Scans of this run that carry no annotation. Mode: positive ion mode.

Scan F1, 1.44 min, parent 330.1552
#m/z|intensité
313.152|100
312.266|26
207.194|22
186.052|18
295.162|17
253.215|14
256.155|12
169.079|11
270.256|9
137.028|7
311.092|6
267.232|6
294.026|5
289.030|5
271.199|5
285.177|5
288.180|5
272.130|4
255.210|4
198.976|4
244.962|4
145.071|4
250.144|4
223.251|3
268.127|3
265.308|3
251.969|3
132.909|3

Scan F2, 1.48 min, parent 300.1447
#m/z|intensité
283.225|100
282.211|50
254.292|16
258.178|8
241.108|8
237.205|8
264.187|7
255.263|7
265.129|7
259.117|6
242.155|5
224.979|5
223.034|4
240.204|4
170.129|4
281.321|4
182.034|4
246.100|4
195.195|3
174.226|3
212.143|2
159.108|2
97.082|2

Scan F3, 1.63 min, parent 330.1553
#m/z|intensité
313.177|100
312.143|32
186.055|16
270.125|16
207.154|15
253.164|12
295.193|11
267.072|8
256.207|7
169.164|7
272.156|6
244.898|6
285.244|6
183.164|6
271.096|5
301.894|5
269.210|5
198.056|5
289.057|4
287.080|4
124.999|4
165.147|3
286.235|3
123.040|3
284.267|3
255.110|3
177.082|3
300.689|3

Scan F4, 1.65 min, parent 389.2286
#m/z|intensité
371.157|100
372.140|99
329.159|32
345.176|20
331.074|17
354.092|16
344.392|15
283.112|12
269.135|9
195.097|8
197.026|8
223.136|8
278.794|8
301.339|8
333.147|8
327.948|8
305.129|7
315.283|7
353.159|7
215.127|7
261.169|6
285.241|6
275.152|6
213.066|6
237.175|6
304.024|6
357.328|6
317.093|5

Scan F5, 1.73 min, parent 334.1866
#m/z|intensité
317.263|100
97.078|45
171.101|38
111.051|30
115.100|30
113.033|29
149.183|27
169.199|26
299.233|23
99.089|21
123.125|20
167.140|18
141.077|17
157.087|17
257.266|14
267.175|11
243.175|10
139.072|9
187.193|9
155.195|9
277.264|9
131.021|9
204.216|8
291.200|7
183.085|7
121.133|7
275.249|6
274.207|6

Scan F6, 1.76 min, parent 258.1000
#m/z|intensité
241.140|100
240.006|22
223.119|9
213.131|9
201.212|5
216.216|4
186.022|4
230.143|3
113.086|2
202.116|2
216.960|2
158.149|2
212.240|2

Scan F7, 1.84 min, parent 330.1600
#m/z|intensité
313.159|100
207.177|26
312.184|26
253.204|24
186.072|22
295.222|13
169.101|11
244.999|11
267.077|10
145.152|8
285.124|8
270.138|7
272.242|7
289.146|6
268.301|6
173.053|5
256.228|5
251.145|5
255.270|3
311.349|3
210.112|3
141.080|3
294.112|3
123.118|3
181.045|2
179.143|2
293.085|2
209.132|2

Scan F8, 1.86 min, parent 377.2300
#m/z|intensité
359.146|100
317.008|44
360.129|25
342.239|14
340.995|13
319.198|12
331.290|12
333.151|11
195.181|10
247.128|8
261.050|7
335.232|7
235.204|7
263.157|7
332.284|6
345.150|6
289.195|6
265.255|6
205.190|6
123.054|6
215.226|6
169.074|6
277.042|6
303.153|5
315.199|5
249.017|5
99.105|5
327.323|5

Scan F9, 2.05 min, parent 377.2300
#m/z|intensité
359.212|100
360.102|43
316.983|33
333.160|23
331.364|21
341.264|19
319.040|15
289.240|14
369.314|13
219.103|9
332.390|9
275.095|8
345.284|8
247.173|8
314.923|8
291.944|7
123.048|7
297.115|7
295.109|7
245.071|7
223.111|7
305.043|6
342.232|6
157.152|6
318.052|6
253.268|6
170.064|6
217.184|5

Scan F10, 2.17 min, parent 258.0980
#m/z|intensité
241.064|100
240.087|37
223.016|16
213.207|13
215.056|5
196.938|5
195.022|4
199.175|3
95.118|3
230.185|3
219.892|2
183.071|2
170.012|2
109.058|2
198.195|2

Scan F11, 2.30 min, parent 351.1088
#m/z|intensité
333.252|100
210.097|87
171.028|61
211.205|56
332.259|54
308.084|33
293.027|33
218.158|23
331.272|23
219.233|22
163.108|18
315.218|15
305.265|15
319.100|14
334.316|13
164.179|13
291.195|11
192.154|11
172.111|11
318.296|11
263.282|10
302.877|10
193.157|9
308.900|9
329.854|8
277.233|8
123.142|7
177.106|7

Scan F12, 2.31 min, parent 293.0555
#m/z|intensité
215.025|100
260.986|93
275.011|57
197.046|41
242.980|15

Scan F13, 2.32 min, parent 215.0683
#m/z|intensité
119.038|100
101.036|23
83.074|17
164.980|12
97.012|10
71.042|7
197.058|6
137.037|4
185.101|3
183.134|3

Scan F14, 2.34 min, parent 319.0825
#m/z|intensité
301.255|100
302.111|35
273.213|20
300.120|18
259.188|17
282.960|12
287.144|11
310.336|10
277.242|9
160.129|9
261.052|9
299.365|9
213.104|8
205.114|8
257.236|7
163.108|7
191.107|6
137.045|6
274.988|6
258.204|6
276.099|6
241.103|6
233.072|6
156.974|5
289.058|5
287.783|5
311.108|5
192.116|5

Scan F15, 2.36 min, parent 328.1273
#m/z|intensité
311.138|100
310.171|21
114.151|17
133.076|17
328.128|14
293.199|11
283.218|10
178.101|8
134.063|8
177.212|7
89.112|6
222.148|4
284.227|4
296.161|4
240.252|4
268.103|4
319.224|3
215.127|3
221.120|3
239.127|3
266.182|3
282.185|2
196.158|2

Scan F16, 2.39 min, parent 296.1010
#m/z|intensité
279.156|100
150.062|27
278.186|14
114.088|8
221.162|6
251.127|5
236.123|4
264.119|3
250.217|3
208.035|2
277.228|2
177.189|2

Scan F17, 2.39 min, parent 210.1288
#m/z|intensité
192.096|100
193.102|46
191.090|29
150.085|17
150.055|14
151.092|7
149.079|5
106.086|4
164.123|3
163.117|3
148.106|3

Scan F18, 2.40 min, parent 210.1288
#m/z|intensité
192.054|100
193.068|47
191.074|25
167.051|3
150.109|3

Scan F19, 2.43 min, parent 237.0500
#m/z|intensité
205.028|100
219.104|62
119.022|27
87.085|14
220.145|7
131.051|7
177.100|7
195.160|7
179.110|6
123.057|5
209.214|4
191.207|4
105.130|4
201.223|3
175.184|3
163.135|2
193.133|2
151.196|2
194.179|2

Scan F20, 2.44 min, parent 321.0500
#m/z|intensité
194.999|100
303.058|28
279.013|10
261.175|7
263.053|5
233.100|5
165.117|5
289.096|4
275.240|4
141.123|4
285.154|3
293.278|2
239.187|2
215.162|2
190.959|2
278.224|2
243.095|2

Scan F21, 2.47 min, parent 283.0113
#m/z|intensité
133.013|100
177.089|97
89.092|66
265.224|26
195.160|19
239.174|10
221.099|7
205.160|7
166.203|7
222.999|6
236.875|5
247.274|4
169.120|4
209.067|4
200.883|3
219.016|3
208.254|3
162.958|3
225.195|3
251.296|2

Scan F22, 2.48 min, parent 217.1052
#m/z|intensité
173.184|100
199.190|85
134.985|26
172.064|24
175.108|22
97.027|15
159.085|14
185.014|7
148.837|7
84.028|6
156.837|5
115.080|4

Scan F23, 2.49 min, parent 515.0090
#m/z|intensité
186.996|100
268.999|49
104.992|31

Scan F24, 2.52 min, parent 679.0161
#m/z|intensité
268.999|100
186.996|47
104.992|11

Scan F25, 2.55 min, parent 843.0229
#m/z|intensité
679.089|100
761.028|37
514.996|18
678.144|7
596.996|5
759.735|2

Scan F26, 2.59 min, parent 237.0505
#m/z|intensité
205.050|100
219.155|43
119.044|16
177.185|12
104.130|9
201.152|8
179.134|8
220.123|7
141.144|5
209.153|5
149.118|4
208.210|4
103.116|3
137.081|3
218.049|3
159.161|3
138.165|2
162.150|2
147.082|2

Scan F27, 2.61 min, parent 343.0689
#m/z|intensité
311.097|100
182.192|23
183.150|20
261.213|9
268.174|8
211.065|7
300.970|7
255.118|7
325.138|5
198.046|5
197.131|3
184.207|3
212.073|2
181.133|2
213.270|2

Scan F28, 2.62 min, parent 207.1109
#m/z|intensité
189.140|100
121.109|55
131.029|48
165.149|43
178.988|41
161.100|40
164.164|30
151.114|23
175.148|20
177.129|19
147.165|17
191.148|14
188.198|13
135.073|8
149.109|8
171.137|7
190.156|6
131.874|6
86.911|4
123.114|3
106.997|2

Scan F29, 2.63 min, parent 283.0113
#m/z|intensité
177.058|100
133.047|70
89.095|60
265.210|33
195.206|20
239.181|13
223.203|12
221.219|11
201.173|9
251.251|7
208.251|7
207.260|6
250.174|6
225.177|6
247.163|4
266.202|4
237.222|4
179.154|4
153.112|3
135.081|3
219.252|3
255.213|2
125.966|2
104.977|2

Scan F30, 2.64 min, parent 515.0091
#m/z|intensité
186.996|100
268.999|48
104.992|32

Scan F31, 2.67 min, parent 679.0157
#m/z|intensité
268.999|100
186.996|48
104.992|10

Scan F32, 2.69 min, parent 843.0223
#m/z|intensité
679.048|100
761.011|39
514.993|18
678.083|7
597.010|5
759.804|2

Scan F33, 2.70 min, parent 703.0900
#m/z|intensité
350.983|100
383.009|24
292.960|21
128.954|9

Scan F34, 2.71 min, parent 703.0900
#m/z|intensité
382.959|100
350.978|62
620.980|37
538.953|24

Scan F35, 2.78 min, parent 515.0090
#m/z|intensité
186.996|100
268.999|47
104.992|32

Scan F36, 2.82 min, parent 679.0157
#m/z|intensité
268.999|100
186.996|46
104.992|10
128.954|5
292.960|2

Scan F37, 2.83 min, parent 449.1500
#m/z|intensité
393.087|100
337.024|39
449.146|12
260.993|6

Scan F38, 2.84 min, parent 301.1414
#m/z|intensité
301.144|100
128.954|2
245.079|1
219.025|1
237.046|1
106.065|1
240.230|1
215.145|1
215.108|1

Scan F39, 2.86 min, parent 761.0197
#m/z|intensité
678.968|100
597.058|41
743.625|36
717.086|23
701.308|18
699.166|16
730.442|15
692.851|14
742.822|13
680.003|12
673.555|12
700.490|11
726.501|10
630.929|10
596.374|9
709.097|9
703.149|9
744.552|8
521.177|8
657.299|8
720.946|8
573.408|8
505.078|8
745.529|7
635.599|7
680.865|7
661.277|7
722.927|7

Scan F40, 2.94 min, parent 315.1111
#m/z|intensité
187.112|100
297.185|41
121.064|35
283.108|33
269.190|31
128.954|23
255.114|20
274.911|19
255.160|18
227.144|14
241.096|14
234.849|14
269.300|12
171.942|10
173.865|10
278.816|10
262.165|10
184.780|10
278.799|9

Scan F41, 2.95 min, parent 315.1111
#m/z|intensité
297.163|100
283.180|25
187.117|19
269.162|19
273.215|16
287.122|13
255.257|13
165.171|13
298.191|11
226.152|10
209.165|10
271.172|9
279.229|8
227.189|7
133.109|7
272.198|6
241.107|6
257.144|5
183.215|5
233.130|4
282.355|4
252.930|4
177.213|4
245.096|4
182.109|3
197.087|3
155.060|3
153.075|3

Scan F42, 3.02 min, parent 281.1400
#m/z|intensité
221.123|100
220.117|46
206.112|21
205.105|18
281.136|12
249.118|11
189.097|8
188.090|7
248.111|5
163.095|3
164.101|3
173.080|2
174.085|2

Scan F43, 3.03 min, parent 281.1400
#m/z|intensité
249.125|100
248.128|45
263.160|23
221.152|19
205.129|18
206.142|15
220.103|8
235.203|3
193.099|3
245.179|2
253.198|2

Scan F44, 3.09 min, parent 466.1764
#m/z|intensité
393.087|100
337.023|24
449.149|12

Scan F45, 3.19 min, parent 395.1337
#m/z|intensité
319.122|100
377.104|63
243.106|53
363.113|33
185.033|30
301.121|26
275.113|24
113.051|19
201.063|17
239.052|17
333.099|11
277.081|11
309.079|11
351.159|11
335.179|10
253.086|10
257.079|9
215.086|8
225.137|8
321.095|7
287.080|6
265.131|6
296.980|6
359.115|6
233.100|5
195.053|5
251.110|5
307.243|5

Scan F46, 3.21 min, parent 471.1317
#m/z|intensité
471.136|100
453.398|46
411.077|15
454.302|14
413.255|12
452.698|11
359.284|9
397.278|8
383.218|7
435.309|7
367.265|6
325.190|6
341.181|6
253.116|6
351.191|5
395.187|5
309.220|5
267.100|5
283.197|5
339.216|4
386.333|4
439.275|4
451.554|4
297.063|4
425.284|4
353.281|4
412.102|4
251.146|4

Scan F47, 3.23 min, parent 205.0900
#m/z|intensité
149.068|100
187.159|96
163.190|58
161.161|28
159.121|23
145.060|22
177.186|20
188.220|16
121.060|12
133.142|9
119.160|9
123.150|8
202.259|7
131.150|6
141.089|5
105.048|4
160.210|4
125.162|3
62.977|3
137.092|3
148.152|3
164.022|2

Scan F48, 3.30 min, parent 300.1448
#m/z|intensité
283.104|100
282.160|48
268.152|16
254.194|14
242.172|13
240.240|13
269.264|12
258.082|11
255.185|9
265.120|9
241.053|7
272.205|7
212.137|7
244.232|6
264.178|5
123.020|5
168.118|4
237.219|4
243.271|4
156.063|4
195.215|4
225.213|4
256.136|4
230.211|3
162.131|3
257.270|3
145.025|3
238.048|3

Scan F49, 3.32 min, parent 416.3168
#m/z|intensité
399.239|100
398.421|50
381.181|24
356.291|17
358.279|15
357.188|12
329.178|12
119.054|11
372.195|10
384.216|10
359.128|9
339.397|9
371.246|9
331.053|7
172.132|7
202.245|7
408.107|6
361.163|6
256.212|5
255.135|5
319.161|5
197.236|5
353.104|5
335.098|4
303.326|4
380.352|4
378.851|4
229.102|4

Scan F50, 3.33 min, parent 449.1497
#m/z|intensité
393.087|100
337.025|56
260.993|20
269.130|6
353.187|3
181.063|3
376.258|3
147.117|2

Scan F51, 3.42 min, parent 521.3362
#m/z|intensité
485.343|100
503.216|13
463.222|7
504.350|7
461.288|7
211.223|2

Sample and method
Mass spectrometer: LTQ Velos ETD
Run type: pooled QC
Method: lipidomics LC-MS/MS positive mode
Project: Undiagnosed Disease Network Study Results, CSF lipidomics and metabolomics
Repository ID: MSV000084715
